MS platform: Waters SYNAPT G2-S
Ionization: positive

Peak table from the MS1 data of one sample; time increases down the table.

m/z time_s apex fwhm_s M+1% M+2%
383.313 620 2.2e3 20 - -
429.242 620 9.3e2 49 - -
427.338 620 8.6e2 40 - -
252.876 620 7.8e2 117 - -
156.081 620 4.7e2 45 - -
359.204 620 4.6e2 205 - -
442.301 620 3.6e2 73 - -
549.339 623 1.2e3 24 - -
179.063 623 1.1e3 28 - -
109.077 623 8.5e2 246 - -
495.335 623 4.6e2 20 - -
376.217 623 4.1e2 162 - -
405.173 627 8.5e2 142 - -
258.279 627 8.4e2 153 - -
719.522 627 7.2e2 62 - -
174.104 627 3.2e2 57 - -
845.698 631 5.2e2 80 78 -
168.114 631 3.1e2 57 - -
347.131 631 2.8e2 116 - -
273.095 635 1.7e3 238 - -
207.111 635 7.7e2 85 - -
166.098 635 7.6e2 175 - -
176.119 635 6.9e2 233 - -
104.072 635 4.4e2 48 - -
221.163 635 3.8e2 37 - -
120.081 635 3.2e2 37 - -
579.495 635 2.9e2 17 - -
397.329 640 2.4e3 17 - -
149.024 640 1.2e3 20 - -
758.220 640 6.9e2 45 - -
382.316 640 6.4e2 198 - -
307.189 640 6.1e2 37 - -
149.083 640 5.3e2 182 - -
317.137 640 4.7e2 68 - -
577.247 640 3.9e2 118 - -
201.108 640 3.5e2 40 - -
443.183 640 2.8e2 20 - -
409.270 643 2.3e3 20 - -
779.148 643 1.5e3 33 54 -
230.248 643 1.4e3 226 - -
